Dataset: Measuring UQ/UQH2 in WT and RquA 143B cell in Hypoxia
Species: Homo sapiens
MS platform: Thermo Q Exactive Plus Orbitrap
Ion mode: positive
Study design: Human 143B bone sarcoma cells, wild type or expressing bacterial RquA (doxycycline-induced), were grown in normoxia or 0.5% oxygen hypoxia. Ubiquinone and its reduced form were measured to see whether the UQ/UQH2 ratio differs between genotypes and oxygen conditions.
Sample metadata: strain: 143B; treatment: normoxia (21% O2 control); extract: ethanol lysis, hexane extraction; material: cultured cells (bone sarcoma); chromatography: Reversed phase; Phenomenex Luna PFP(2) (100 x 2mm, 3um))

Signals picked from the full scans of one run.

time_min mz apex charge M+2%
3.96 822.636 1.7e6 - -
3.96 813.689 1.2e6 - -
3.96 838.634 1.0e6 1 -
3.96 816.680 1.0e6 - -
3.96 770.594 9.6e5 1 -
3.96 676.487 4.6e5 1 -
3.96 776.630 4.5e5 - -
3.96 864.649 4.2e5 - -
3.96 837.624 4.0e5 - -
3.96 825.654 2.1e5 - -
3.96 826.667 2.1e5 - -
3.96 800.639 6.4e5 - -
3.96 755.576 3.7e5 - -
3.97 750.566 4.4e5 - -
3.97 815.706 1.7e6 - -
3.97 823.639 8.9e5 1 -
3.97 764.612 3.0e5 - -
3.97 802.625 2.6e5 - -
3.97 791.625 2.4e5 - -
3.97 826.664 1.9e5 - -
3.97 814.636 1.2e6 - -
3.97 798.636 6.7e5 1 -
3.97 702.589 5.6e5 - -
3.97 766.573 3.7e5 1 -
3.97 787.600 2.2e6 - -
3.97 775.638 2.0e6 - -
3.97 738.505 9.9e5 1 -
3.97 754.570 8.0e5 - -
3.98 779.576 6.3e5 - -
3.98 812.617 6.1e5 - -
3.98 848.655 2.3e5 - -
3.98 813.525 2.1e5 - -
3.98 817.658 4.4e5 - -
3.98 719.574 2.3e5 - -
3.98 729.590 4.5e5 - -
3.98 812.507 3.6e5 - -
3.98 862.636 1.9e5 - -
3.99 841.723 1.8e5 - -
3.99 730.590 3.0e5 - -
3.99 836.622 6.9e5 - -
3.99 840.649 3.1e5 - -
4.00 808.584 1.4e6 1 -
4.00 842.665 4.7e5 1 16
4.00 821.623 2.7e5 - -
4.00 788.615 6.1e6 1 15
4.00 778.573 1.3e6 - -
4.00 801.658 3.5e5 - -
4.00 865.650 2.3e5 - -
4.01 663.451 1.8e5 - -
4.01 777.581 1.9e5 - -
4.02 759.571 6.3e5 - -
4.02 764.627 2.4e5 - -
4.03 758.570 1.4e6 - -
4.03 812.623 6.3e5 - -
4.03 850.667 1.9e5 - -
4.03 714.503 2.5e5 1 -
4.04 780.585 6.1e5 - -
4.04 820.617 5.2e5 - -
4.05 750.540 2.2e5 - -
4.05 781.593 2.7e5 - -
4.06 802.633 2.1e5 - -
4.07 615.627 1.0e6 1 -
4.07 613.612 7.2e5 - -
4.07 908.630 3.4e5 1 -
4.07 628.195 3.7e5 1 48
4.09 764.520 2.7e5 - -
4.11 648.388 1.7e5 1 -
4.13 614.623 2.2e6 - -
4.13 718.557 4.7e5 - -
4.14 894.652 2.2e5 1 20
4.14 728.607 4.2e5 1 -
4.14 710.594 1.8e5 1 11
4.14 870.538 1.7e5 1 -
4.15 962.654 1.7e5 1 26
4.17 798.597 4.0e5 1 -
4.17 803.538 3.7e5 1 -
4.17 628.623 2.4e5 - -
4.17 970.708 3.4e5 1 22
4.17 678.557 2.2e5 1 -
4.19 910.645 3.6e5 1 17
4.19 915.602 2.5e5 1 -
4.22 632.396 6.1e5 1 10
4.22 615.368 5.7e5 1 12
4.22 941.614 5.0e5 1 -
4.22 955.569 1.7e5 1 -
4.23 934.641 4.0e6 1 27
4.23 702.214 6.4e5 1 52
4.23 939.594 4.5e5 1 -
4.23 607.391 3.3e5 1 9
4.23 690.539 2.5e5 1 -
4.23 674.515 3.6e5 1 18
4.24 725.517 1.0e6 1 11
4.24 720.571 1.0e6 1 13
4.25 901.621 6.4e5 1 17
4.25 628.629 2.1e5 1 -
4.25 896.666 3.7e5 1 19
4.25 767.502 2.2e5 1 -
4.25 634.645 2.7e5 1 -
4.26 751.533 1.9e6 1 13
4.27 927.637 3.1e5 1 21
4.27 772.606 1.1e6 1 -
4.27 777.547 1.1e6 1 17
4.28 811.572 6.1e5 1 -
4.28 806.613 5.7e5 1 -
4.28 607.490 3.0e5 1 11
4.28 800.637 2.2e5 - -
4.28 962.635 2.3e5 1 24
4.28 602.534 2.2e5 1 -
4.28 633.504 2.0e5 1 -
4.28 798.623 2.5e5 1 -
4.28 786.476 1.8e5 1 -
4.29 803.560 1.9e5 - -
4.29 719.552 1.8e5 - -
4.30 665.432 2.2e5 1 13
4.30 990.665 1.7e5 1 25
4.30 711.538 1.2e6 1 12
4.30 706.583 8.7e5 1 10
4.30 972.734 4.5e5 1 -
4.30 814.612 2.2e5 - -
4.30 727.513 1.9e5 1 19
4.30 778.594 1.9e5 - -
4.30 994.716 1.8e5 1 -
4.31 813.582 3.1e5 - -
4.31 765.538 2.6e5 1 -
4.31 619.412 1.9e5 1 11
4.32 737.553 1.5e6 1 13
4.32 732.596 1.1e6 1 -
4.32 808.673 6.7e5 1 -
4.32 790.652 4.0e5 - -
4.32 628.634 2.0e5 - -
4.32 830.649 8.3e5 1 17
4.32 695.443 1.9e5 - -
4.33 763.578 3.9e5 - -
4.33 758.603 3.5e5 - -
4.33 804.636 3.0e5 1 -
4.33 696.473 5.0e5 1 12
4.34 679.448 1.0e6 1 12
4.34 776.232 3.1e5 1 61
4.35 748.598 1.1e6 1 11
4.35 753.549 1.6e6 1 -
4.35 769.512 1.7e5 1 -
4.35 774.614 1.9e6 1 15
4.36 779.564 3.2e6 1 14
4.36 795.532 3.9e5 1 10
4.36 800.629 3.2e5 1 -
4.36 725.553 2.3e5 1 -
4.37 805.577 5.6e5 1 -
4.37 751.569 2.5e5 1 -
4.37 815.593 2.5e5 - -
4.38 810.606 1.9e5 - -
4.38 816.611 1.7e5 - -
4.41 610.592 2.9e5 - -
4.41 640.640 2.1e5 1 -
4.41 763.598 1.9e5 - -
4.41 600.609 1.7e5 - -
4.42 647.421 1.8e5 1 -
4.44 768.580 4.2e5 - -
4.44 765.586 8.1e6 - -
4.44 734.614 5.7e6 1 12
4.44 660.529 3.1e5 1 -
4.44 739.570 1.5e7 1 12
4.44 755.547 1.3e6 1 20
4.44 791.604 6.7e5 - -
4.44 607.256 1.8e5 1 -
4.44 795.579 1.7e5 - -
4.45 817.634 6.1e5 - -
4.45 624.564 2.7e5 1 -
4.45 722.608 1.8e5 - -
4.45 832.663 1.9e7 1 -
4.45 822.634 1.7e6 1 -
4.45 848.641 1.5e6 1 -
4.45 836.621 5.2e5 - -
4.45 806.649 9.4e6 - -
4.45 786.588 3.5e6 1 -
4.45 814.627 1.0e6 - -
4.45 705.594 6.3e5 - -
4.45 642.582 3.4e5 1 -
4.45 794.677 7.1e5 - -
4.45 839.634 5.5e5 1 -
4.45 625.444 4.0e5 1 11
4.46 630.619 2.9e6 1 -
4.46 604.604 1.5e6 - -
4.46 858.682 9.5e5 1 -
4.46 843.635 6.7e5 1 22
4.46 605.617 6.0e5 - -
4.46 600.432 5.9e5 1 -
4.46 723.554 3.3e5 1 -
4.46 799.659 2.9e5 - -
4.46 784.671 7.1e6 1 -
4.46 811.689 6.6e6 - -
4.46 767.669 1.9e6 1 -
4.46 622.614 5.4e5 1 -
4.46 995.717 2.0e5 - -
4.46 606.612 1.8e5 - -
4.46 866.667 1.7e5 - -
4.46 792.673 6.3e6 1 -
4.46 616.643 2.4e5 - -
4.46 628.620 2.1e5 - -
4.46 648.630 1.1e6 1 -
4.46 764.504 6.3e5 - -
4.46 994.719 3.2e5 - -
4.46 972.737 2.6e5 - -
4.47 810.686 1.2e7 - -
4.47 794.700 8.4e5 - -
4.47 752.557 3.7e5 - -
4.47 804.643 2.0e5 - -
4.47 807.604 4.9e6 - -
4.47 808.586 3.3e6 - -
4.47 781.580 8.4e6 1 20
4.47 778.567 6.6e5 - -
4.47 828.665 1.7e5 - -
4.47 802.642 7.7e5 - -
4.47 826.670 2.5e5 - -
4.47 605.540 1.8e5 - -
4.48 812.701 4.2e6 1 -
4.48 776.637 1.4e6 1 -
4.48 763.602 1.1e6 - -
4.48 650.646 1.1e6 1 -
4.48 738.505 2.2e5 - -
4.48 642.513 1.9e5 - -
4.48 717.425 1.7e5 1 -
4.48 803.642 3.8e5 - -
4.48 808.604 2.4e6 - -
4.48 684.555 5.1e5 1 -
4.48 658.539 4.1e5 - -
4.48 667.529 3.5e5 1 -
4.48 760.586 9.3e6 1 -
4.48 788.615 6.6e6 1 15
4.48 834.676 6.3e6 1 12
4.48 732.554 3.0e6 1 -
4.48 734.569 2.9e6 1 -
4.48 748.620 2.4e6 1 -
4.48 772.622 2.3e6 - -
4.48 747.609 2.2e6 - -
4.48 706.536 2.2e6 1 -
4.48 703.575 2.0e6 1 -
4.48 753.583 1.9e6 1 -
4.48 775.641 1.8e6 - -
4.48 758.570 1.3e6 1 -
4.48 838.628 9.9e5 - -
4.48 663.495 7.7e5 1 -
4.48 815.709 7.4e5 - -
4.48 842.665 6.1e5 - -
4.48 850.653 6.0e5 1 -
4.48 744.589 5.9e5 - -
4.48 800.648 5.7e5 - -
4.48 975.753 3.9e5 - -
4.48 641.512 3.7e5 - -
4.48 865.650 2.8e5 - -
4.48 750.644 2.3e5 - -
4.48 722.605 2.3e5 - -
4.48 868.685 2.0e5 - -
4.49 779.589 1.1e6 1 -
4.49 689.512 7.7e5 1 -
4.49 679.472 2.3e5 - -
4.49 795.577 2.2e5 - -
4.49 769.561 2.9e5 - -
4.49 805.608 2.1e5 - -
4.49 623.521 4.4e5 1 -
4.49 997.736 3.2e5 - -
4.49 956.735 2.1e5 1 32
4.49 746.606 4.7e6 - -
4.49 774.635 3.8e6 - -
4.49 816.648 8.4e5 - -
4.49 798.645 5.3e5 - -
4.49 864.649 4.9e5 - -
4.49 745.593 2.9e5 - -
4.49 801.655 2.8e5 - -
4.49 708.538 2.7e5 - -
4.50 974.748 7.0e5 - -
4.50 996.731 6.3e5 - -
4.50 830.713 3.3e5 - -
4.50 826.679 2.8e5 1 -
4.50 649.537 2.7e5 1 -
4.50 617.513 2.0e5 - -
4.50 808.654 2.3e6 1 -
4.50 720.590 2.0e6 1 -
4.50 770.603 7.6e5 1 -
4.50 852.689 5.4e5 1 -
4.50 624.629 5.1e5 1 29
4.50 837.627 3.5e5 - -
4.50 716.548 1.7e5 - -
4.50 796.614 1.7e6 1 -
4.50 846.679 1.6e6 1 -
4.50 773.627 1.1e6 - -
4.50 824.686 8.4e5 1 -
4.50 718.575 5.2e5 1 -
4.50 692.553 3.1e5 - -
4.50 791.621 3.0e5 - -
4.50 862.632 2.9e5 - -
4.50 668.655 2.5e5 1 -
4.50 715.536 2.0e5 - -
4.50 629.375 2.0e5 1 -
4.50 725.562 1.9e5 1 -
4.50 863.652 1.9e5 - -
4.50 607.391 5.0e5 - -
4.50 736.574 3.4e5 - -
4.50 680.480 2.6e5 - -
4.51 666.639 5.4e5 - -
4.51 652.452 2.4e5 - -
4.51 737.558 1.9e5 - -
4.51 686.607 6.9e5 1 -
4.51 681.484 2.1e5 - -
4.51 688.623 9.6e5 1 -
4.51 798.674 6.6e5 1 -
4.51 667.643 2.5e5 - -
4.51 631.497 9.7e5 1 -
4.51 699.554 4.4e5 1 30
4.51 690.638 3.5e5 1 -
4.51 664.626 2.5e5 1 -
4.52 659.528 1.2e6 - -
4.52 608.415 5.1e5 1 -
4.52 780.571 2.3e5 - -
4.52 660.539 7.4e5 1 -
4.52 646.618 3.2e5 - -
4.52 780.677 1.9e5 - -
4.52 634.538 1.8e5 - -
4.52 665.513 5.8e5 1 -
4.52 795.604 4.8e5 - -
4.52 691.521 3.4e5 - -
4.52 639.497 3.1e5 - -
4.52 812.604 2.7e5 - -
4.52 825.670 2.2e5 - -
4.52 820.660 1.9e6 1 -
4.52 808.589 5.8e5 1 -
4.52 766.560 1.8e5 - -
4.52 619.519 1.7e5 1 -
4.53 793.615 1.8e6 1 -
4.53 819.624 2.6e5 - -
4.54 784.578 2.5e5 - -
4.54 628.622 2.0e5 - -
4.54 767.599 1.9e6 1 -
4.55 616.642 2.9e5 - -
4.55 600.575 2.1e5 - -
4.55 618.584 2.2e5 - -
4.56 647.459 7.6e5 1 -
4.56 644.598 4.0e5 1 -
4.56 626.590 3.6e5 1 -
4.56 692.511 2.2e5 - -
4.56 666.576 3.4e5 1 -
4.58 820.677 4.5e5 - -
4.58 615.496 2.4e5 1 20
4.58 627.456 7.0e5 1 9
4.58 838.707 4.5e5 - -
4.58 860.696 1.0e6 1 17
4.58 839.735 2.7e5 - -
4.59 810.594 3.4e5 - -
4.60 834.680 4.5e6 1 -
4.61 651.553 2.4e5 1 12
4.62 812.700 3.0e6 1 -
4.62 794.692 1.6e6 1 9
4.62 850.654 6.1e5 1 29
4.63 623.386 4.7e5 1 7
4.64 685.434 6.1e6 1 12
4.64 701.409 1.8e6 1 -
4.64 615.630 8.6e5 - -
4.64 814.722 4.6e5 - -
4.64 764.516 3.2e5 - -
4.64 628.632 2.4e5 - -
4.64 766.543 1.9e5 1 -
4.64 664.645 1.7e5 - -
4.65 726.460 9.1e5 - -
4.65 663.689 5.2e5 1 -
4.65 667.462 2.1e5 - -
4.65 663.756 1.8e5 1 -
4.65 711.519 1.7e5 - -
4.65 703.413 3.4e5 1 -
4.65 722.508 2.0e5 - -
4.65 663.153 1.7e5 1 -
4.65 663.454 7.7e7 1 11
4.65 607.391 2.5e6 1 9
4.65 663.219 5.1e5 1 12
4.65 727.465 4.3e5 - -
4.65 680.479 1.3e7 1 12
4.65 708.511 5.9e6 1 12
4.65 736.542 4.9e6 1 13
4.65 750.521 7.8e5 1 -
4.65 763.570 3.4e5 - -
4.65 764.546 2.6e5 1 -
4.66 792.591 2.6e5 1 -
4.66 731.490 6.0e5 - -
4.66 764.533 2.5e5 - -
4.67 628.617 2.1e5 - -
4.67 732.551 4.0e5 - -
4.67 616.639 3.6e5 1 -
4.70 836.702 1.0e6 1 -
4.70 821.643 5.4e5 - -
4.71 643.523 2.2e5 1 18
4.71 814.707 5.0e5 - -
4.71 638.564 2.2e5 1 -
4.71 822.639 7.8e5 - -
4.71 795.675 4.4e5 - -
4.71 815.725 3.9e5 - -
4.71 826.718 2.2e5 1 -
4.71 842.666 2.1e5 - -
4.71 769.586 1.7e5 - -
4.71 617.508 4.8e5 1 -
4.71 770.602 3.9e5 1 -
4.71 838.615 3.4e5 1 -
4.71 764.509 3.1e5 1 -
